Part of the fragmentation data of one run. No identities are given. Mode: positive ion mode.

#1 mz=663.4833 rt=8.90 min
m/e:
105.092 106.949 117.089 133.104 173.117 175.140 185.135 217.093 233.178 251.044 269.250 269.718 272.197 322.909 327.079 329.087 359.263 383.140 384.144 439.202 495.267 551.322 552.329 607.390 608.397 609.405 660.502 661.466
int:
11 11 14 14 11 11 15 12 17 19 11 12 12 12 100 11 12 57 16 33 36 14 11 64 30 16 14 18

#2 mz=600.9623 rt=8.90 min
m/e:
115.112 117.090 141.117 173.153 174.156 214.156 231.194 233.175 243.179 269.717 270.222 272.201 289.238 298.739 299.237 317.173 318.177 319.188 327.759 349.264 359.254 365.136 365.289 405.319 597.955 598.451 598.961 599.439
int:
35 26 17 53 20 26 59 29 43 27 16 18 20 21 25 47 25 20 26 20 15 20 15 21 70 100 43 37

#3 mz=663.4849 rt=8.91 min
m/e:
123.946 141.115 146.109 175.131 185.046 251.047 265.184 289.239 301.218 307.109 327.078 328.082 331.732 365.133 383.140 384.146 385.154 439.204 440.209 495.274 496.263 551.332 552.321 607.388 608.388 627.521 661.460 661.495
int:
7 13 5 6 5 7 6 5 6 7 100 16 6 8 44 11 7 27 14 6 8 10 7 33 16 8 12 12

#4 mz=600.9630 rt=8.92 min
m/e:
115.112 117.092 159.139 173.154 174.158 175.132 212.177 214.153 231.194 233.175 234.173 243.175 251.187 269.720 270.223 272.198 298.740 301.217 317.177 328.262 330.239 345.207 347.279 405.319 597.953 598.456 598.958 599.443
int:
36 18 14 97 19 11 13 30 39 24 11 29 12 32 21 21 22 19 14 12 14 19 20 14 62 100 37 30

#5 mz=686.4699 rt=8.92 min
m/e:
91.058 107.089 117.095 162.067 183.136 231.088 243.181 251.044 258.013 295.267 329.079 331.186 337.157 351.250 385.149 393.349 442.210 486.346 487.258 487.320 494.456 610.397 611.901 665.459 666.469 678.036 683.515 683.588
int:
35 36 36 32 33 33 38 33 33 35 46 35 41 33 58 35 38 35 33 41 32 44 35 100 41 35 49 48

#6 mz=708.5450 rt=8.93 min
m/e:
111.082 117.089 147.117 176.136 206.995 231.198 242.050 282.183 297.163 314.236 327.078 328.079 338.246 365.137 366.140 367.139 375.222 382.284 383.140 415.287 439.204 440.205 495.265 627.472 634.914 663.451 664.458 665.454
int:
3 3 3 3 3 3 3 3 3 3 11 6 3 100 27 4 3 3 7 3 19 9 13 3 3 16 5 5

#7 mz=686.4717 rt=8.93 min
m/e:
109.106 117.092 183.112 191.181 227.218 231.194 233.167 251.164 323.924 367.281 380.265 395.362 409.376 439.206 447.310 459.903 483.360 544.376 610.410 611.415 665.458 666.441 669.577 683.479 683.980 684.512 684.555 684.643
int:
62 51 62 49 51 94 64 53 55 51 62 66 51 51 64 51 53 51 51 53 100 53 51 81 53 64 66 66

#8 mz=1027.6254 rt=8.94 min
m/e:
111.044 199.091 243.100 251.129 252.875 265.138 301.279 330.260 343.149 349.164 349.747 363.176 365.137 366.137 367.146 389.266 439.205 462.799 479.236 495.274 496.253 503.355 663.453 685.438 686.436 687.457 707.063 919.817
int:
2 3 3 3 2 3 2 3 3 3 3 3 100 23 4 3 3 2 3 6 4 3 7 14 6 4 3 3

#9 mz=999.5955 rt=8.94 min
m/e:
123.117 129.988 173.154 221.225 275.167 284.171 335.227 337.105 338.109 339.106 345.196 361.032 361.195 433.227 437.400 440.211 495.265 685.439 686.440 687.431 694.457 703.736 828.035 829.752 831.557 843.664 996.754 997.608
int:
5 4 5 4 4 4 4 100 31 3 4 5 4 4 4 4 4 22 7 5 4 5 4 4 4 4 5 4

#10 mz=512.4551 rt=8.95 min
m/e:
99.043 105.071 107.085 111.078 111.119 113.060 129.055 131.001 133.103 148.115 151.113 165.090 165.127 175.112 177.111 186.124 193.121 194.129 195.135 211.080 211.132 212.134 213.141 221.148 350.797 407.235 509.406 510.403
int:
9 5 3 6 3 5 3 3 8 3 7 3 4 11 3 3 22 4 7 3 100 14 5 3 3 3 4 3

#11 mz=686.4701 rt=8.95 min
m/e:
117.093 157.126 175.132 206.135 215.165 234.178 235.158 243.122 252.230 327.076 342.255 356.063 356.209 358.167 389.295 403.181 440.205 441.232 443.220 497.263 504.324 589.405 665.458 666.458 667.473 673.018 678.062 683.489
int:
26 42 24 25 32 25 46 26 26 38 27 27 25 26 25 26 35 32 25 30 26 25 57 100 43 25 33 52

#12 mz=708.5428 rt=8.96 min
m/e:
137.098 175.072 231.194 235.171 244.099 269.249 272.194 327.077 328.081 365.136 366.140 367.136 383.139 384.146 439.202 440.208 446.331 495.266 496.275 551.333 554.096 607.394 662.451 663.452 664.464 665.485 666.467 706.617
int:
2 3 2 2 2 4 3 11 3 100 20 4 19 6 11 12 3 7 8 3 3 6 3 40 8 3 3 3

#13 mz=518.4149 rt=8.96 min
m/e:
105.032 117.089 123.946 133.089 147.081 175.132 177.091 187.154 202.076 221.114 227.192 228.211 233.114 239.136 268.060 280.233 282.899 283.176 311.293 321.168 405.319 412.912 422.191 477.306 515.341 516.411
int:
43 41 65 49 41 41 80 41 43 37 39 39 82 41 41 43 53 41 41 41 41 45 39 100 37 31

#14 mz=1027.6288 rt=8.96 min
m/e:
149.126 189.924 243.096 245.107 298.285 365.136 366.139 367.143 379.212 439.207 495.266 496.267 554.887 607.385 608.395 664.376 665.455 666.456 685.437 686.437 687.434 708.539 719.344 855.463 902.784 1017.697 1023.751 1023.795
int:
2 2 2 2 2 100 25 5 2 2 3 2 2 3 2 2 3 2 13 6 2 2 2 2 2 2 2 2

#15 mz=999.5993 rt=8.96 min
m/e:
145.101 161.134 221.115 233.206 238.175 248.167 335.220 337.105 338.108 339.102 341.117 405.868 426.286 431.181 611.916 657.088 665.465 667.413 685.434 686.438 687.440 741.168 797.592 870.367 996.686 997.652 997.715
int:
4 4 4 4 5 4 5 100 38 3 4 4 4 4 4 4 5 4 16 17 4 6 4 4 4 4 4

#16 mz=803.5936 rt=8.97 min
m/e:
95.086 112.085 141.113 142.113 142.137 144.114 150.999 158.966 201.161 239.176 271.214 287.084 311.233 331.729 365.137 367.258 413.368 439.199 495.265 496.274 519.329 552.323 641.568 733.505 734.512 799.600 801.037 801.517
int:
5 15 100 9 6 5 4 6 5 5 5 4 5 5 7 5 5 9 13 6 6 5 7 19 10 6 5 6

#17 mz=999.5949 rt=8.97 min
m/e:
234.108 251.180 257.081 265.190 272.955 337.103 338.108 339.110 340.117 340.282 341.167 496.266 505.405 664.452 685.438 686.442 687.448 755.411 795.666 996.697 996.746 997.614 997.669 997.719
int:
3 4 4 3 3 100 16 3 2 4 3 3 3 3 21 8 4 3 3 2 3 4 4 2

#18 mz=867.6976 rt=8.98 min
m/e:
115.110 117.091 118.094 173.153 174.155 175.140 183.131 231.195 233.177 236.802 255.232 283.260 291.215 295.267 331.146 337.121 475.338 523.334 559.388 589.497 619.439 786.021 786.534 859.171 864.003 864.630 865.071 865.622
int:
41 37 19 100 18 21 24 38 19 19 26 34 18 17 18 18 17 31 17 19 18 18 22 26 18 18 19 24

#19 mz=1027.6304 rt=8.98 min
m/e:
123.944 244.106 283.082 291.120 361.180 365.135 365.204 365.295 365.857 366.139 367.146 368.151 384.156 439.198 440.205 495.261 496.274 497.264 552.336 554.339 590.139 663.448 664.444 665.477 685.436 686.455 687.456 1015.683
int:
2 3 2 2 2 100 2 2 2 21 6 2 2 2 4 4 2 2 3 2 2 6 6 3 12 3 3 2

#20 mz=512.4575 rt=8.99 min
m/e:
99.047 105.070 107.081 119.081 121.105 125.055 131.090 133.102 144.083 147.117 148.118 151.110 178.113 181.102 184.144 193.123 194.124 211.132 212.138 221.136 228.157 259.151 274.808 307.133 337.101 348.781 410.394 509.346
int:
9 8 7 7 9 7 8 14 7 13 8 8 8 7 8 38 9 100 19 8 9 8 7 8 8 8 7 7

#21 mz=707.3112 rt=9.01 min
m/e:
115.075 141.107 163.147 173.154 185.114 201.161 251.046 284.271 309.280 310.284 327.081 365.136 365.185 366.139 367.142 383.144 408.263 439.065 439.203 486.789 495.267 496.270 607.381 607.412 663.447 664.457 687.533 703.522
int:
3 4 3 3 3 4 3 4 3 5 6 100 4 32 8 12 3 3 12 3 11 3 6 5 21 10 3 4

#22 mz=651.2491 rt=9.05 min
m/e:
105.072 126.094 130.083 175.132 195.125 255.229 270.242 283.259 307.224 318.892 337.105 337.158 338.106 339.110 365.138 386.307 425.285 428.296 447.887 573.403 587.356 606.385 629.466 634.679 637.508 647.487 648.464 649.523
int:
4 5 4 4 4 4 4 8 5 4 100 4 38 12 9 4 4 4 5 4 4 4 6 4 4 8 5 11

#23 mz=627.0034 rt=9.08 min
m/e:
115.113 117.091 157.096 173.154 175.135 231.198 233.174 269.720 272.193 289.235 298.739 299.244 301.220 330.242 347.285 348.284 371.242 405.313 405.352 423.359 429.277 503.374 544.395 619.445 624.467 624.795 625.121 625.467
int:
100 52 28 88 28 54 83 43 29 44 40 27 33 37 30 29 29 29 29 30 46 32 27 35 45 28 45 71

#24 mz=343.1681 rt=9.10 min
m/e:
105.033 106.036 141.132 163.075 164.077 165.014 194.157 195.064 297.883 309.210 327.211 340.380 341.260
int:
57 5 8 100 14 4 6 6 6 5 5 7 6

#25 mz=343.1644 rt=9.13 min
m/e:
105.033 106.036 151.075 163.076 164.078 176.998 340.355 340.396 341.163 341.263
int:
49 9 6 100 15 5 5 6 6 5

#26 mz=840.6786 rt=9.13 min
m/e:
117.092 149.131 169.084 186.124 202.189 226.742 227.201 228.205 255.234 257.241 263.229 279.089 283.200 302.191 312.203 312.301 324.222 337.103 358.781 391.223 405.316 485.343 508.414 640.453 775.683 808.692 837.631 839.097
int:
5 6 5 5 5 6 100 33 8 6 5 6 5 6 5 5 7 5 5 6 5 6 5 6 6 6 6 8

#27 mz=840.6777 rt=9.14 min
m/e:
95.049 95.082 97.052 115.074 117.095 129.081 157.119 205.157 215.184 227.201 228.205 243.172 255.231 310.284 324.902 398.270 399.254 403.309 431.887 514.384 531.344 567.756 598.447 691.407 744.591 759.488 836.707 838.734
int:
6 6 8 7 7 8 7 7 10 100 17 9 19 9 10 8 7 7 7 7 7 7 7 7 13 7 9 7

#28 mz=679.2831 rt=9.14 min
m/e:
141.117 167.156 251.045 265.245 273.185 281.249 283.262 284.266 311.686 327.076 328.078 337.104 338.107 365.137 366.140 377.189 383.145 495.269 527.850 535.442 638.411 640.448 647.491 663.446 664.453 676.613 677.468 677.614
int:
7 3 4 3 3 3 12 4 3 4 3 45 15 100 26 3 4 4 3 3 3 3 3 4 8 8 3 9

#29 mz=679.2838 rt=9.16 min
m/e:
115.118 141.118 217.128 233.171 244.112 252.271 283.263 286.199 327.077 337.105 338.105 339.109 365.136 366.138 367.142 374.203 383.138 384.147 439.207 640.948 648.423 654.929 657.466 663.457 664.458 676.604 677.515 677.610
int:
2 2 2 2 2 2 8 2 3 58 11 2 100 26 3 2 3 2 2 2 2 2 2 5 2 3 2 4

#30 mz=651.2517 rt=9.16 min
m/e:
107.085 127.114 151.148 153.085 173.170 175.117 177.123 215.184 217.204 273.695 337.104 338.111 351.248 359.237 366.136 369.728 379.245 405.334 412.375 413.870 452.976 626.955 648.434 648.506 648.943 649.436 649.494 649.546
int:
5 7 6 6 6 6 5 6 6 6 100 47 6 7 5 6 8 6 5 5 6 6 8 6 9 11 9 7

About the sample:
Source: Homo sapiens
Instrument: maXis
This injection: material: skin swab
Title: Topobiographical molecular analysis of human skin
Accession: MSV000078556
